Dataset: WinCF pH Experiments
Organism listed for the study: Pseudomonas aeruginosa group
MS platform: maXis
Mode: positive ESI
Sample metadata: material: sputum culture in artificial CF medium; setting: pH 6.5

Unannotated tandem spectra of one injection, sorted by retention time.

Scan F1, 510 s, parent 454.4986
<pre>
119.0847,16
121.1004,27
123.0860,14
131.0827,16
143.1297,16
163.0358,13
169.0783,14
184.0723,26
189.1318,13
195.0495,18
202.2100,17
209.1343,15
210.1734,15
212.2302,14
230.2416,19
245.1994,16
245.9626,15
254.2811,32
267.2839,15
291.2019,29
296.3294,14
319.2588,18
323.3066,14
391.3119,15
436.4794,29
437.4902,35
438.3302,15
454.4968,100
</pre>

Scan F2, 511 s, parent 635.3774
<pre>
110.0781,12
184.0717,70
187.0816,12
205.0836,19
210.0869,12
211.0968,81
212.0994,30
216.2016,12
233.1616,13
243.1308,12
251.0907,54
252.0889,18
253.0980,13
255.0644,12
270.1057,13
271.1196,48
274.1368,21
307.1523,34
308.1653,12
320.1449,22
325.1624,36
382.2214,12
383.2404,13
420.2830,13
575.3533,38
576.4059,13
577.3566,21
635.3769,100
</pre>

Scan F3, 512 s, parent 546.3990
<pre>
58.8955,5
119.0849,4
139.0755,4
151.0974,4
153.0954,4
161.1277,3
166.0626,4
167.0655,4
179.0703,12
183.0389,4
185.0795,56
186.0835,4
197.0768,14
204.1538,3
207.0629,15
225.0746,100
226.0749,11
227.0795,6
227.1218,4
239.1795,3
253.1473,5
267.0858,4
281.1397,12
294.3140,4
391.4811,4
434.2529,4
437.2142,8
489.3232,5
</pre>

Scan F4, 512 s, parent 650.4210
<pre>
124.0826,12
184.0730,13
239.2410,12
254.9533,13
264.2677,34
266.2742,12
269.2766,13
284.1494,17
284.1889,12
286.1594,19
306.1447,12
326.1617,12
334.1631,20
369.3031,13
396.2794,14
397.2661,12
465.3275,12
509.4946,12
510.4719,16
539.3788,14
568.4182,17
569.4258,12
590.4022,100
590.5163,12
591.4078,15
647.4443,14
648.5460,12
650.4230,38
</pre>

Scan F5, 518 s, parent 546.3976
<pre>
96.0896,10
133.0610,13
137.0595,9
139.0742,58
140.0827,8
161.0608,18
167.0680,54
178.0917,12
179.0702,32
183.0635,25
185.0797,100
189.0537,12
207.0647,49
208.0677,13
209.0821,11
225.0745,89
226.0788,12
227.0802,8
236.1298,8
245.1070,10
255.1726,10
273.1125,9
281.1368,29
282.1411,13
337.2040,9
434.2432,9
437.2105,8
489.3177,14
</pre>

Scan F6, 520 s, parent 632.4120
<pre>
111.0917,15
178.1183,14
187.0704,15
189.1024,17
194.0870,16
205.0832,13
211.0948,53
215.0569,14
225.1123,13
227.0880,14
233.0805,26
251.0906,40
253.1060,17
269.0979,18
271.1046,15
271.1287,13
292.1689,13
293.1708,53
294.1770,20
308.1495,26
325.1554,18
406.3723,15
519.4686,14
551.5831,14
572.3935,16
629.4274,15
630.3990,29
632.4064,100
</pre>

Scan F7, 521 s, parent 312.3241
<pre>
88.0747,11
93.1049,4
97.0705,9
106.0652,6
110.0990,12
111.1192,7
122.0649,9
123.0772,10
128.1431,9
137.0947,6
149.0786,9
151.1145,10
163.1450,5
175.0939,9
196.0808,4
197.1288,8
197.1679,10
219.1490,4
231.1293,14
255.0136,6
270.2786,8
273.1000,6
283.9309,6
312.3237,100
</pre>

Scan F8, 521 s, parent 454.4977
<pre>
109.0672,16
124.1203,10
125.0544,11
137.0575,11
137.1413,13
140.1395,11
153.0517,14
181.0485,43
184.0704,14
191.0283,11
194.8025,13
198.2233,16
199.0957,11
226.2546,17
228.2312,19
230.2447,14
242.2791,11
254.2807,43
270.3148,11
282.3114,11
322.3410,11
407.3514,12
434.3369,13
436.4900,35
437.4276,13
437.4920,20
452.4867,13
454.4977,100
</pre>

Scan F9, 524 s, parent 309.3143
<pre>
48.9750,65
95.0559,46
95.0869,100
97.0645,59
98.0579,65
109.1040,74
111.8809,74
121.0980,78
123.1144,84
130.1238,69
142.0304,49
142.1265,97
156.1378,63
161.1324,81
170.1523,87
195.0991,79
203.0245,60
219.1662,62
268.2495,49
270.0954,84
289.1425,49
</pre>

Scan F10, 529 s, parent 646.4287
<pre>
148.8915,9
159.9864,9
205.0831,18
223.0946,83
234.1452,15
241.1035,10
262.1384,9
264.2681,15
265.1057,11
278.1388,11
280.1495,23
281.1521,10
282.1566,10
283.1148,18
284.1475,14
305.1399,11
320.1447,12
365.1960,10
396.2746,14
508.3948,11
568.4153,16
584.3928,13
586.4084,13
589.3757,9
590.3964,17
644.4102,100
644.4952,15
646.4274,80
</pre>

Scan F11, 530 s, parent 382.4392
<pre>
95.0869,9
99.0763,6
112.1123,8
119.0874,8
130.1602,15
131.0876,7
133.0998,6
158.1887,8
169.1220,7
175.1489,7
181.1556,7
183.1382,8
187.2200,7
188.1459,7
207.1780,6
213.1547,7
214.2537,9
215.2494,9
222.2257,5
227.1750,7
242.2865,6
268.3017,6
280.2979,8
282.2882,8
308.2905,7
339.1948,11
366.3098,6
382.4403,100
</pre>

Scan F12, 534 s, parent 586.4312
<pre>
130.1037,15
132.1012,55
149.1368,13
151.0725,17
153.0510,13
163.0748,22
171.0640,20
174.1535,13
179.0673,21
181.0494,48
181.0853,24
182.0521,13
191.0676,30
207.0648,38
209.0817,24
210.0786,13
225.1275,17
235.0568,69
236.0605,15
253.0686,100
254.0732,29
255.0861,14
279.1911,14
288.2817,13
295.1534,13
296.1903,14
309.1400,16
327.1399,17
</pre>

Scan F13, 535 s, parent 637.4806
<pre>
223.1437,26
260.1262,17
262.1410,39
269.1487,65
278.1407,28
280.1559,36
289.1909,17
291.1786,18
298.1621,45
317.1853,45
318.1857,37
335.1962,100
335.2737,21
336.1991,25
353.2084,87
363.2607,65
381.2735,30
408.2759,16
410.2919,30
423.2861,68
441.2917,21
465.3329,48
466.3383,34
525.3442,17
553.4244,34
577.4581,18
578.4619,29
637.4896,29
</pre>

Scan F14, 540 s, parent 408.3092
<pre>
102.0964,9
112.1122,10
119.0829,13
123.1231,10
124.9984,9
135.1185,12
149.0215,100
149.0538,9
150.0276,9
151.0237,11
158.1485,8
167.0382,13
169.0365,10
184.0720,32
234.1666,13
243.2881,11
246.1209,10
253.2288,9
254.8700,12
262.2503,10
264.2671,22
318.2667,11
334.3245,9
346.2735,8
364.2729,11
365.2942,11
368.2866,8
406.4039,12
</pre>

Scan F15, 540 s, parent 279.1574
<pre>
121.0266,43
128.0752,8
149.0218,100
149.0975,8
150.0290,15
150.8967,5
151.0310,7
159.0898,9
167.0292,6
168.9538,3
178.0730,9
179.0798,8
191.0827,7
201.0446,9
204.0878,9
233.1396,8
</pre>

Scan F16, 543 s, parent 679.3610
<pre>
95.0868,14
105.0315,15
130.0958,14
181.0430,16
184.0707,19
234.1125,20
241.1979,17
252.1301,21
256.1302,15
266.1423,16
271.2047,35
272.2091,24
277.0985,15
279.1145,52
292.1489,23
297.1573,16
335.1754,70
336.1819,21
453.1273,31
470.3005,21
509.1836,98
509.3512,15
510.1895,24
565.2429,100
621.3086,86
621.3881,19
622.3123,20
643.2830,30
</pre>

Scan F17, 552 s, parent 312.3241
<pre>
100.0738,8
105.0661,8
116.1093,9
130.1213,14
133.0743,10
144.1392,8
147.1209,9
148.0894,7
153.0726,7
164.9265,10
172.0840,10
175.1116,7
177.1139,8
189.1174,9
213.1126,10
222.1066,11
230.1382,8
242.2534,8
257.1534,8
269.1483,4
284.3084,6
290.2043,7
312.3231,100
</pre>

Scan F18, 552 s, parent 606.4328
<pre>
124.0852,23
176.1074,8
184.0686,12
192.0620,10
202.1216,11
235.1469,8
239.1693,9
276.1582,32
277.1545,10
281.1555,8
288.1423,8
304.1511,22
304.2335,9
305.1576,8
322.1638,100
323.1619,18
324.3248,8
338.3817,8
388.2756,8
425.3995,8
434.2853,26
435.2847,8
482.5178,10
543.4236,8
546.4094,10
546.5328,8
546.6490,8
606.4307,26
</pre>

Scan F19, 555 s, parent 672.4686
<pre>
228.0786,23
235.0904,20
237.0749,40
239.0918,80
251.0912,22
257.1026,16
261.0728,23
262.1486,17
277.1065,16
279.0850,100
281.1025,26
297.0943,33
307.1504,19
313.1623,34
313.2240,16
317.1370,17
319.1450,21
335.1485,21
336.1388,22
353.1584,85
379.1829,16
409.2237,21
456.2971,18
494.5483,18
498.3462,28
512.3594,21
610.4696,23
672.4771,19
</pre>

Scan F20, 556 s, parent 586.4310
<pre>
133.0634,8
149.0603,18
153.0527,8
161.0589,16
163.0729,21
165.0564,9
169.0861,9
181.0483,66
181.0851,16
185.0808,12
193.0482,24
207.0617,23
209.0782,30
210.0858,11
211.0588,44
213.0749,100
214.0793,12
225.0749,18
229.0699,21
235.0596,36
236.0603,10
253.0708,94
254.0724,19
263.1245,18
269.1411,9
281.1393,16
285.1340,31
309.1316,19
</pre>

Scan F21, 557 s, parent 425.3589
<pre>
109.1041,4
112.1124,6
114.0571,5
121.1032,4
128.1452,5
137.0876,5
145.1174,4
160.1223,5
162.1333,5
193.1467,4
198.2183,8
199.2312,5
201.1652,5
226.2533,5
227.2500,4
230.2438,8
254.2849,10
255.2895,5
272.9847,6
277.1089,4
324.3304,5
338.3754,6
340.3528,5
354.9515,7
357.3938,7
362.2921,6
422.4328,5
425.3596,100
</pre>

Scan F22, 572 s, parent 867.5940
<pre>
184.0706,11
275.8140,9
286.3238,8
338.1944,16
372.1805,28
373.1843,9
388.3675,10
390.1905,100
391.1921,22
392.2027,9
408.2027,12
408.2089,11
432.2038,20
433.2112,17
437.2619,9
446.2526,25
447.2595,13
450.2076,20
464.2688,11
488.2623,10
494.5668,11
506.2739,42
507.2800,14
520.4979,10
542.5836,9
791.5593,9
791.5997,9
792.5914,12
</pre>

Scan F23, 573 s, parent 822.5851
<pre>
120.9697,6
144.1130,11
164.0050,8
184.0730,100
185.0767,15
186.0810,10
286.0664,5
317.2036,5
320.1845,5
346.1581,5
351.1474,6
364.1728,6
393.3373,6
420.2806,5
480.5345,8
482.5217,7
482.5610,5
483.5222,5
494.5692,13
510.5645,5
520.3730,7
536.5751,10
563.3433,6
759.5938,5
760.5115,6
819.5262,26
820.5251,10
822.5866,8
</pre>

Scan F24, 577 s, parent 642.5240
<pre>
109.0677,3
117.0928,2
161.0468,2
163.0826,15
164.0856,4
164.1213,3
167.0784,3
181.0562,57
181.0936,6
182.0618,7
191.0768,10
207.0759,7
208.0759,3
209.0898,36
210.0912,4
225.0846,6
225.1171,3
235.0706,20
236.0732,3
253.0813,100
253.1278,3
254.0838,15
255.0897,3
264.2761,2
271.0916,8
277.2212,2
292.3086,3
383.2866,2
</pre>

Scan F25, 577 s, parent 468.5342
<pre>
122.1078,10
130.1278,10
133.0649,11
135.1228,11
163.0890,10
184.0815,10
189.1678,11
203.2014,11
211.1727,10
226.2644,29
240.2799,27
254.2944,29
255.2984,16
256.1758,9
268.3065,15
272.3115,9
273.3163,11
296.2130,10
332.2396,10
360.2122,10
411.4204,10
428.3814,12
433.4206,11
448.4928,10
450.5218,25
452.4123,11
466.5552,16
468.5334,100
</pre>

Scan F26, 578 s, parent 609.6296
<pre>
106.9319,2
121.0950,8
147.1506,2
150.1276,2
174.1679,11
175.1604,2
177.1686,3
178.1752,2
202.1700,8
204.1347,3
204.1857,49
205.1899,10
206.2016,2
207.9701,1
221.1014,2
221.1823,2
230.1765,2
232.1860,3
248.1858,6
250.2010,9
266.2042,2
275.3354,1
276.1890,100
277.1917,15
278.1949,4
294.2038,11
295.2083,3
350.2790,7
</pre>

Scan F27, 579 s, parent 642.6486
<pre>
87.0911,2
112.1479,2
133.0977,3
135.1127,4
153.0884,3
161.0958,4
163.1129,16
179.1094,2
181.0928,35
181.1283,6
182.0952,5
191.1142,11
192.1227,2
207.1132,11
209.1294,24
210.1385,4
225.1323,5
235.1147,18
245.1090,2
248.1656,2
253.1301,100
254.1322,16
255.1341,4
255.2115,2
271.1442,7
272.1525,4
421.5017,2
494.6860,3
</pre>

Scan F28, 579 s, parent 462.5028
<pre>
105.0999,7
108.1049,7
111.0809,10
135.1791,9
139.1465,7
154.1203,22
155.1215,7
165.1584,6
167.1367,6
221.2492,8
237.2180,6
241.1535,7
248.8771,5
260.2960,6
274.3203,7
288.1487,8
307.3396,6
345.4126,9
350.3443,7
374.4452,8
415.3610,5
419.8584,5
420.4452,100
421.3956,8
421.4474,25
422.4492,11
423.4918,6
462.4985,63
</pre>

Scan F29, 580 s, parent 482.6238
<pre>
97.1211,20
109.1258,16
123.1434,16
132.1295,30
137.1698,21
139.1734,16
157.1842,18
162.0036,22
174.1801,15
215.1028,19
228.2757,48
229.2787,26
230.2931,35
238.8918,16
244.9989,20
256.3123,100
257.3183,30
277.9689,17
284.3493,23
313.8325,16
340.4206,24
393.0154,19
411.9872,15
422.8848,20
438.4628,15
453.5431,18
456.4224,16
465.6862,21
</pre>

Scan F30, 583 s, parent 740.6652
<pre>
120.9906,21
164.0402,29
184.1069,42
203.2186,16
205.1634,27
239.2806,26
253.1270,21
254.1180,16
305.1633,16
309.1503,23
311.1714,28
313.3342,76
314.3423,26
330.1992,18
348.2147,25
349.2228,19
351.1724,40
361.3416,18
409.3471,16
550.5901,16
599.6179,100
599.7272,23
600.6196,49
603.6495,17
683.6184,16
697.6241,19
699.3589,15
738.6940,25
</pre>

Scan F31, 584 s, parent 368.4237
<pre>
59.8907,38
101.0788,89
107.1020,24
109.1215,32
109.1361,50
113.0754,52
129.0927,36
138.1268,28
144.1645,100
186.2003,40
198.2550,46
200.1996,34
230.2055,25
245.1231,32
251.1703,32
253.1971,34
278.1840,27
280.3434,38
284.3492,78
305.9267,29
311.2419,29
312.3893,58
313.3850,31
315.0448,21
324.3919,28
327.2355,24
327.4046,30
366.8278,23
</pre>

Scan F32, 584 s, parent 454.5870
<pre>
93.0887,50
125.1546,38
127.1709,39
143.1650,41
202.2564,65
203.2575,50
225.2345,38
230.2932,100
231.2926,74
250.8647,38
286.0845,44
296.3501,38
297.2885,42
326.7718,38
352.3000,55
365.3709,43
365.4355,38
366.4471,40
419.4652,40
421.9200,49
436.6657,46
448.6909,37
451.7872,41
452.5016,43
452.6722,44
</pre>

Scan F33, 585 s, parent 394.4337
<pre>
123.1488,4
128.0479,3
134.1041,3
134.1245,11
135.1320,3
148.1400,4
149.0545,4
149.1701,4
161.1662,3
170.1259,4
190.1707,3
215.2628,4
229.1751,4
239.2329,3
264.3227,4
267.2721,3
299.3499,4
304.0704,3
315.2367,4
323.3306,5
324.3328,3
327.2694,3
333.1362,4
335.3752,3
353.2803,4
362.3810,3
374.9659,3
394.4342,100
</pre>

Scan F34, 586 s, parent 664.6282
<pre>
135.1098,10
137.1626,11
157.1185,10
163.1840,12
165.0866,10
243.1788,11
254.3059,17
264.3291,12
334.2802,14
380.2908,11
391.3482,10
492.4424,20
495.6746,12
508.4707,11
510.6729,26
523.5809,30
552.4795,40
553.4761,21
553.5534,11
639.8065,10
661.6085,27
661.6635,11
661.8015,13
662.6391,97
662.7236,15
662.7800,11
662.9012,11
664.6293,100
</pre>

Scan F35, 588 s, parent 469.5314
<pre>
101.1387,53
122.1508,41
153.1175,51
175.2252,41
177.1994,41
184.1799,47
203.2348,70
217.1734,51
247.1684,52
254.1090,43
329.3179,99
330.3091,58
350.2110,53
450.7000,100
464.3674,53
466.4177,46
466.7298,49
467.3098,49
467.7424,78
</pre>

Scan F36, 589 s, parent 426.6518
<pre>
101.1028,5
102.1309,5
125.1509,4
202.2525,4
271.3287,5
282.2341,4
302.8839,5
311.2665,5
410.4957,4
411.4872,4
424.6687,100
426.6521,36
</pre>

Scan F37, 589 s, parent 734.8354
<pre>
111.8686,5
117.1412,6
125.0575,9
161.8445,4
166.8940,5
184.1516,100
185.1542,13
256.2433,5
258.2585,4
274.2580,4
289.3125,4
304.2891,6
330.2790,5
348.2953,18
348.3679,5
366.3361,4
397.3890,4
410.6512,9
480.7187,6
491.3732,5
494.7808,11
510.7878,5
562.6113,6
575.7632,8
673.7507,5
695.0948,4
723.9891,4
734.8356,19
</pre>

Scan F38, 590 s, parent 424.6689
<pre>
100.1174,5
101.1026,6
112.1210,5
125.1173,8
135.0594,6
143.1464,6
145.8398,6
227.2765,6
260.7856,5
265.3324,6
328.2630,6
367.0438,5
408.6884,5
421.9949,5
424.6706,100
</pre>

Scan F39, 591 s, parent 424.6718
<pre>
52.9242,4
109.1102,3
109.1497,5
112.0311,4
114.1387,4
132.8737,3
139.1736,3
149.0876,4
189.0966,4
191.1912,4
192.1298,4
198.1176,4
216.2167,4
222.1449,3
260.8538,4
377.4636,4
392.4625,3
394.7504,4
397.9527,4
408.6748,4
424.6714,100
</pre>

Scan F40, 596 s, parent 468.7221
<pre>
95.1257,6
97.1218,9
105.1155,6
123.1671,6
125.1592,5
131.1459,7
147.1415,6
149.1956,6
156.2054,6
171.0769,7
176.2185,6
180.2212,6
182.1642,7
189.1021,6
191.1714,5
207.1136,7
257.1355,6
267.2344,6
329.3314,10
450.7066,16
466.4926,5
466.7419,24
468.7197,100
</pre>

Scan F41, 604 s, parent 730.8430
<pre>
184.1527,100
226.0834,11
237.1798,17
239.1964,21
251.2019,20
276.2400,12
279.2030,14
294.2637,86
295.2653,27
297.2267,21
312.2764,25
313.2819,17
330.2997,12
343.3181,11
353.3148,11
382.3862,12
383.3857,11
391.4504,18
442.4740,17
464.7422,17
465.4882,12
477.5276,34
494.7908,13
589.7943,13
591.7636,13
618.6644,13
728.9757,12
730.8423,96
</pre>

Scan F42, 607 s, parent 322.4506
<pre>
95.1290,86
101.0872,89
110.1139,59
113.0753,57
121.8439,100
124.1260,75
126.1477,82
138.1509,91
150.1947,58
152.1504,76
152.1725,55
153.1945,75
165.1885,53
181.2166,71
191.1863,91
193.2399,76
205.1706,64
209.1944,55
214.2135,74
234.2000,80
236.2889,68
241.2290,78
243.2714,74
279.2737,76
288.2360,68
304.2230,43
305.3019,58
320.3093,46
</pre>

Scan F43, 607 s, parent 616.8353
<pre>
117.1172,7
124.1636,6
132.1622,8
151.1783,7
166.1687,5
203.2018,7
213.1208,6
217.2506,9
219.2333,7
239.2444,6
248.3149,6
266.3000,7
291.3601,8
294.3338,8
363.3334,10
384.3993,6
403.4942,6
433.4451,7
438.6911,6
475.4939,12
476.5306,5
510.8110,6
593.6201,6
612.3826,5
613.8042,6
613.9083,9
614.6628,6
616.8343,100
</pre>

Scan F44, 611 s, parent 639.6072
<pre>
112.9993,3
116.0629,3
151.1043,4
161.0883,5
166.1285,2
177.1476,3
179.1054,12
193.0861,4
193.1406,3
195.0878,3
197.1182,15
198.1514,2
200.2079,2
207.1046,14
208.1100,3
211.1024,10
224.1468,3
225.1190,100
225.1540,5
226.1219,14
243.1342,8
249.1358,2
257.2687,3
266.3330,2
352.3260,3
421.4422,2
495.5400,3
524.7095,3
</pre>

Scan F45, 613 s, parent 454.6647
<pre>
95.1245,3
101.1021,3
104.8729,3
113.1033,2
139.1619,3
158.8105,3
265.3251,2
295.8842,2
430.7113,3
436.7060,4
443.3008,2
451.4421,2
451.5309,3
452.6847,15
454.6651,100
</pre>

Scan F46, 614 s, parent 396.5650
<pre>
95.1212,70
100.1150,65
102.1291,80
123.1600,100
125.1404,72
128.1137,63
132.0615,62
133.1490,69
162.1096,55
163.1644,74
164.1513,71
177.1904,60
177.2301,67
186.2215,59
231.0330,60
259.2620,66
310.6957,59
335.3072,62
339.7122,67
340.8712,60
347.3883,59
354.1429,58
</pre>

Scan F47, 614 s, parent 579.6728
<pre>
95.1221,21
125.1427,18
127.1681,18
137.1801,17
161.1224,17
163.1568,19
207.2512,21
208.1400,19
218.2358,23
225.1588,62
235.2571,17
253.2733,52
254.2779,28
263.2630,19
271.2815,30
336.9366,17
423.3412,22
435.4120,19
492.7292,62
494.7457,27
511.7506,25
520.7703,66
522.7961,30
576.7233,24
576.7682,24
576.8060,28
577.6481,100
577.7890,18
</pre>

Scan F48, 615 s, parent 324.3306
<pre>
95.1007,6
99.0302,7
100.0946,8
117.0788,7
121.1205,6
123.0998,6
133.9539,7
146.0966,6
147.1052,5
149.0526,7
156.1072,5
158.0856,7
175.1498,7
187.1459,2
196.1587,6
199.1352,3
238.1393,8
240.1653,6
259.2335,6
279.1529,3
284.1139,6
293.1040,3
298.3621,4
324.3297,100
</pre>

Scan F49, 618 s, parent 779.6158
<pre>
124.9949,12
144.1094,16
150.0954,11
184.0719,66
191.1143,11
228.1391,14
246.1289,12
256.1385,14
258.1510,12
258.3044,11
302.1353,17
320.1493,100
321.1528,36
338.1635,29
382.4056,16
385.2774,12
392.2933,12
440.5323,12
482.5235,22
487.4247,11
494.5720,15
495.5680,14
510.5658,34
512.5744,12
522.5620,18
720.4541,11
722.4810,11
723.4732,16
</pre>

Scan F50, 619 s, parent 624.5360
<pre>
115.1072,32
133.0909,16
199.1700,9
251.0615,9
264.3212,42
265.3180,14
277.2682,14
282.3260,23
300.3420,9
304.3134,12
308.3844,12
310.3636,9
313.3369,11
339.2488,10
351.3643,10
495.3591,100
495.4448,9
496.3659,15
497.3723,11
520.6807,24
521.6818,12
551.4332,90
552.4310,30
606.7777,14
607.4982,28
608.5139,22
622.1440,17
622.7414,10
</pre>

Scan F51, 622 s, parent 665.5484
<pre>
106.0738,2
121.0633,4
147.1167,3
156.8499,2
174.1275,5
177.1256,4
202.1225,8
203.8934,3
204.1383,47
205.1419,10
244.1557,2
248.1269,6
250.1427,11
276.1229,100
277.1254,28
278.1260,5
280.2662,3
292.2998,2
294.1342,26
295.1365,3
438.4979,2
482.5307,2
510.5679,2
530.4161,2
538.5878,2
558.5082,2
662.7551,4
663.7551,2
</pre>
